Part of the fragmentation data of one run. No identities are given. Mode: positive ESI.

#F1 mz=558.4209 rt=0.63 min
558.4225/100 541.3916/44 175.1339/13 117.0919/9
233.1737/6 59.0509/6 444.9676/5 410.1485/4
498.2078/4 291.2268/3 475.0159/3 143.1130/2
556.6536/2 462.9834/2 59.0630/2 463.0032/1
407.2909/1

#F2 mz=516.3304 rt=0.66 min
516.3319/100 102.1289/74 410.1648/12 327.2511/10
355.2816/8 414.9386/6 415.2161/2 88.1141/2

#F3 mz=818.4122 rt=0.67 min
415.2128/100 432.2388/53 818.4107/35 387.1804/24
404.2107/22 119.0868/14 295.1193/7 281.1379/6
281.0989/3 135.0794/3

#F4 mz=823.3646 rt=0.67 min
437.1938/100 823.3590/31 409.1616/27

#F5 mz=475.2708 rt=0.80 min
458.2832/100 414.9555/76 256.9644/53 212.1351/18
251.0466/16 59.0626/16 211.1329/14 440.2629/11
363.1744/9 119.0850/8 111.0419/8 230.1462/7
274.9791/7 129.0524/6 194.1192/5 432.9670/5
295.1873/5 212.1474/3

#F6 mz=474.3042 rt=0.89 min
457.2820/100 474.3091/79 211.1326/16 439.2700/13
229.1408/13 129.0544/12 329.2338/7 339.1793/7
111.0420/5 83.0866/4 414.9643/4 357.1938/3
193.1170/2 141.0896/2 88.1137/2 55.0576/2
147.0687/2

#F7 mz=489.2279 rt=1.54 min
489.2263/100 105.0712/28 332.8503/13 392.8262/11
119.0510/6 428.8430/6 249.1183/2 59.0618/1

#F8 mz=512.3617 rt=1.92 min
512.3603/100 184.0730/52 185.0763/23 186.0771/17
494.3488/5 124.9997/2 327.2023/2 86.0967/1

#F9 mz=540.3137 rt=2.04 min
532.3384/100 327.2017/98 203.0079/45 262.0831/38
223.0619/35 104.1085/35 372.9607/30 522.3267/27
133.0869/26 238.8839/24 360.9329/15 323.0144/14
489.2685/9 89.0562/4

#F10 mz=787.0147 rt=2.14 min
532.3382/100 473.2619/26 787.0110/18 533.3449/10
104.1066/4 664.7078/3 534.3355/3

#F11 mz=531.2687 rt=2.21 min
531.2696/100 119.0840/74 411.1736/19 307.1114/18
514.2913/11 133.0691/11 104.1028/9 434.8418/8
332.8501/7 163.1194/6 493.3556/6 211.1040/5
452.9573/5 410.8445/5 397.2165/5 310.8738/4
59.0637/4 133.0612/3 117.0674/3 316.9464/2
263.1231/2 243.0981/2

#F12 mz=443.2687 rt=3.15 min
309.2102/100 443.2672/71 383.2462/15 327.2261/11
339.0035/5 365.2421/3 327.2029/2

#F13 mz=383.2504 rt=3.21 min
309.2132/100 323.2411/38 322.9917/24 338.9981/19
327.2099/11 172.9785/8 59.0623/6 341.2383/3
341.0011/3 339.0154/3 192.9386/2

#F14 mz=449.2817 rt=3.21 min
367.2834/100 59.0625/89 449.2858/78 389.2571/16
315.2349/14 356.0784/8 59.0830/5 104.9957/2

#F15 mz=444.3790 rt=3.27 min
310.2146/100 309.2090/27 444.3808/24 59.0627/24
384.2542/17 328.2247/14 427.3050/13 327.2223/4
315.1833/3

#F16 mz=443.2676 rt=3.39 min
309.2104/100 443.2643/87 339.0062/18 327.2175/15
383.2502/13 130.9318/5 356.9979/5 408.2595/4
296.9413/3 323.2358/3

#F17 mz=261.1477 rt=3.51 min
98.9761/100 158.9953/31 160.0004/30 99.9788/26
141.0064/25 140.0012/19 159.0321/18 160.0367/14
220.0546/10 200.0225/9 201.0281/7 116.9866/6
200.0615/6 178.0102/5 200.9755/5 220.0965/4
219.0488/4 201.0419/4 158.9590/3 158.0066/3
54.9867/3 71.9551/3 141.0415/3 142.0346/2

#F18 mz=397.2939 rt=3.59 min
397.2939/100 285.1646/40 173.0427/28 155.0325/23
337.0969/19 256.9700/17 216.9491/15 88.1096/11
338.9598/8 276.9435/6 336.9814/5 323.2292/5
258.9416/5 318.8791/4 355.9442/3 317.0243/1
316.9816/1 256.9475/1 209.0726/1

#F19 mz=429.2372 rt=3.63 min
429.2404/100 332.8565/9 309.0544/4

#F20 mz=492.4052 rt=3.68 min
102.1279/100 475.2975/23 492.4028/22 363.1704/19
419.2355/12 307.1103/11 433.2721/7 251.0471/6
163.0148/4 124.9992/3 475.1785/3 86.0979/2

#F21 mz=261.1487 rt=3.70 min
98.9746/100 159.9995/53 158.9944/46 159.0349/42
99.9787/27 160.0374/27 140.0013/26 220.0497/20
142.0272/14 141.0024/13 141.0403/12 200.0209/12
54.9886/11 201.0256/9 200.9712/7 116.9880/7
100.9800/7 218.9482/5 201.0462/5 200.0569/5
71.9574/3

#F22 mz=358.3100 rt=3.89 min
341.0937/100 256.9651/96 358.3093/73 274.9753/13
98.9759/5 214.9530/4 152.0608/4 229.0377/4
165.0697/3

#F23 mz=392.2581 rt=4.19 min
149.0234/100 150.0269/49 167.0343/12 168.0377/6
280.1630/6 279.1608/3 71.0872/3 121.0287/2

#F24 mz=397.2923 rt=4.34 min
397.2934/100 285.1655/30 155.0312/24 173.0422/23
256.9632/13 216.9485/5 59.0631/1 338.9619/1
274.9772/1

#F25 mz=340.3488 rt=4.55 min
340.3493/100 323.3194/34 83.0862/5 323.1816/5
305.3221/5 150.1325/4 102.1335/3 70.0729/3
69.0711/3 323.2044/2 136.1165/2 98.9754/2
159.0001/1 100.0786/1

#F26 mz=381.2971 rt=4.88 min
381.2977/100 260.9584/15 172.9430/13 214.9885/6
258.9739/4 214.9605/4 278.9692/3 260.9035/2
154.9284/2 320.9817/2 216.9339/1 321.0158/1
98.9748/1

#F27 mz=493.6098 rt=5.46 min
102.1279/100 103.1318/28 476.2986/21 364.1769/11
420.2422/6 103.0872/5 60.0833/4 307.1125/4
251.0431/4 252.0505/3 363.1703/2 251.0528/2

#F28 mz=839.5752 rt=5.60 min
579.5336/100 839.5759/15 822.5461/11

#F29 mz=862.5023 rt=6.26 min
802.4913/100 715.4581/75 532.2355/37 445.2045/19
820.5012/6 463.2144/5

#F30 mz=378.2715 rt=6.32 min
378.2733/100 257.9676/69 162.9456/16 282.9950/13
275.9781/13 154.9326/13 274.9755/13 264.2762/12
256.9738/12 98.9786/8 214.9449/7 264.2573/7
224.9568/4 215.9568/4

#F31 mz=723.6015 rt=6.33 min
723.5953/100 664.5232/26 540.5333/14 510.5215/2
516.5072/1 534.5321/1 184.0790/1

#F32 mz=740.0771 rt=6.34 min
680.4971/100 556.5063/69 681.5015/27 740.0775/14
557.5074/13 146.9825/3 678.3258/2

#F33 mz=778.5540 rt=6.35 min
579.5328/100 747.5566/73 778.5643/30 720.6093/28
718.0160/10 681.5034/10 480.7989/9 739.5573/7
718.0475/7 748.0686/7 460.2438/6 719.5801/5
740.5753/5 185.0697/5 720.5782/4 518.3163/4
579.4932/3 740.5477/3 253.2532/3 600.3757/3
104.1130/3 557.5266/3 184.0681/3 748.5754/2
680.5016/2

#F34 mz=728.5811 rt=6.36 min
717.5883/100 680.4984/50 728.5803/48 184.0737/44
556.5020/31 516.5171/4 146.9882/2

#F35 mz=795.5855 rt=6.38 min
579.5346/100 795.5762/16 778.5603/14 262.0514/7

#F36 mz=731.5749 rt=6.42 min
723.5994/100 731.5834/37 680.4986/30 664.5233/29
556.5027/18 540.5330/17 681.5069/3 722.6054/2
510.5285/2 663.5345/2

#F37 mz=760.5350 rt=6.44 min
760.5443/100 579.5334/33 580.5358/29 717.0333/4
184.0725/3 445.2049/3 580.5732/3 581.3904/2
723.5892/2 715.4638/2 516.5063/2 696.4501/2
370.3167/1 319.9889/1 717.0079/1 253.2591/1
535.5291/1 104.1075/1 294.2777/1

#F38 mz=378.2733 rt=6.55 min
378.2729/100 256.9662/73 257.9677/45 162.9438/23
369.2712/21 318.0322/13 275.9828/11 98.9729/8
317.9899/7 282.9892/7 216.9567/6 180.9666/5
316.9971/5 279.0924/5 274.9686/5 264.2693/5
118.9218/3 255.9805/3 104.1087/2 284.9692/2

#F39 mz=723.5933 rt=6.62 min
723.5981/100 664.5250/33 540.5318/16 510.5219/2
516.5174/1 534.5222/1

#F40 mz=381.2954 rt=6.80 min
381.2958/100 260.9559/31 172.9400/15 278.9702/12
216.9876/5 320.9391/4 102.1258/3 154.9268/3
216.9523/2 258.9435/1 214.9850/1

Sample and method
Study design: Lipidomics of retinal exudates in Coats disease, comparing subretinal fluid and cyst/blood-derived material with plasma from patients and a control. Pooled plasma, lipid standards and experiment pools serve as quality and reference samples.
Sample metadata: method: positive mode; run type: standard; material: lipid standards
Project: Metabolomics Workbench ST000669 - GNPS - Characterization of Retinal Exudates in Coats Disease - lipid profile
